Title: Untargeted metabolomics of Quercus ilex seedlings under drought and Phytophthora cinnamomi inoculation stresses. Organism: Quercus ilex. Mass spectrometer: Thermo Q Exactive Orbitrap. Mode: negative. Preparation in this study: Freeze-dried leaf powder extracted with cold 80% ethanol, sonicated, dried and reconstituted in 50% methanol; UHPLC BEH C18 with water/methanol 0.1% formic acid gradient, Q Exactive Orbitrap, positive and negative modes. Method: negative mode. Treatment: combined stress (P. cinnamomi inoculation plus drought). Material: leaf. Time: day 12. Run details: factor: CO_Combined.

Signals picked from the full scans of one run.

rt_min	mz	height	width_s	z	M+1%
0.51	649.067	6.8e5	3	-	-
0.52	117.019	3.5e6	3	-	-
0.52	170.993	2.9e6	3	-	-
0.52	219.014	2.2e6	7	-	-
0.52	72.993	2.1e6	6	-	-
0.52	144.923	1.3e6	3	-	-
0.52	467.117	1.0e6	2	-	-
0.52	188.056	9.5e5	2	-	-
0.52	435.125	6.7e5	2	-	-
0.52	127.003	2.4e6	5	-	-
0.52	645.187	1.6e6	3	-	-
0.52	633.073	9.6e5	3	-	-
0.52	132.290	8.1e5	3	-	-
0.52	115.921	7.2e5	2	-	-
0.53	448.031	2.9e6	3	1	37
0.53	647.203	2.7e6	3	1	20
0.53	100.933	2.1e6	4	-	-
0.53	112.981	1.4e6	1	-	-
0.53	351.073	1.0e6	5	-	-
0.53	216.051	9.3e5	2	-	-
0.53	209.077	8.6e5	4	-	-
0.53	289.050	8.6e5	2	-	-
0.53	378.072	8.4e5	1	-	-
0.53	227.077	7.4e5	2	-	-
0.53	429.033	6.8e5	3	-	-
0.53	219.051	7.9e6	12	-	-
0.53	390.072	6.4e6	3	-	-
0.53	321.063	6.0e6	4	1	10
0.53	405.101	3.2e6	3	1	16
0.53	159.030	3.1e6	14	-	-
0.53	247.027	2.0e6	3	-	-
0.53	579.029	1.7e6	5	-	-
0.53	436.030	1.5e6	3	-	-
0.53	365.051	1.4e6	4	-	-
0.53	320.066	1.3e6	3	-	-
0.53	217.016	1.2e6	3	-	-
0.53	443.140	1.1e6	2	-	-
0.53	403.034	8.0e5	3	-	-
0.53	189.779	7.9e5	3	-	-
0.53	441.034	7.2e5	3	-	-
0.54	103.004	2.9e6	6	-	-
0.54	435.994	1.8e6	3	-	-
0.54	405.064	1.1e6	2	-	-
0.54	602.563	1.1e6	3	-	-
0.54	317.055	8.4e5	2	-	-
0.54	881.040	7.3e5	2	-	-
0.54	222.978	6.6e5	4	-	-
0.54	91.004	7.1e6	3	-	-
0.54	288.987	5.8e6	3	1	10
0.54	277.033	3.2e6	4	-	-
0.54	194.937	3.1e6	3	-	-
0.54	290.056	1.4e6	5	-	-
0.54	238.993	1.2e6	3	-	-
0.54	192.307	9.9e5	3	-	-
0.54	189.817	9.5e5	3	-	-
0.55	113.989	8.0e6	2	-	-
0.55	311.005	2.6e6	2	-	-
0.55	112.981	2.6e6	3	-	-
0.55	419.048	2.1e6	3	-	-
0.55	194.927	2.0e6	3	-	-
0.55	133.741	1.4e6	4	-	-
0.55	132.294	1.1e6	3	-	-
0.55	220.054	9.4e5	8	-	-
0.55	347.059	5.5e6	3	1	17
0.55	389.989	4.3e6	3	1	20
0.55	139.003	1.7e6	11	-	-
0.55	216.909	1.5e6	3	-	-
0.55	487.130	1.4e6	5	-	-
0.55	602.062	1.3e6	4	-	-
0.55	311.015	8.7e5	3	-	-
0.55	447.995	8.6e5	2	-	-
0.56	377.989	1.8e6	3	-	-
0.56	259.043	1.4e6	3	-	-
0.56	389.953	1.1e6	5	-	-
0.56	78.959	5.3e6	12	-	-
0.56	252.963	4.4e6	3	-	-
0.56	230.982	1.9e6	4	-	-
0.56	310.969	1.7e6	4	-	-
0.56	116.007	1.7e6	3	-	-
0.57	291.053	5.6e6	5	1	11
0.57	112.981	2.5e6	3	-	-
0.57	112.982	2.4e6	3	-	-
0.57	419.060	9.5e5	4	-	-
0.57	321.082	4.7e6	4	1	13
0.57	173.045	2.8e6	7	-	-
0.57	132.291	1.7e6	2	-	-
0.57	133.743	1.6e6	1	-	-
0.57	267.035	9.3e5	3	-	-
0.57	455.104	8.0e5	4	1	20
0.57	247.022	8.0e5	6	-	-
0.58	331.947	7.7e6	3	1	15
0.58	232.939	2.5e6	5	-	-
0.58	310.952	6.9e5	3	-	-
0.58	133.010	5.1e6	3	-	-
0.58	175.061	3.0e6	8	-	-
0.58	347.023	2.9e6	4	1	14
0.58	319.947	2.7e6	3	-	-
0.59	281.087	3.1e6	4	1	14
0.59	377.952	1.7e6	4	-	-
0.59	201.001	1.5e6	3	-	-
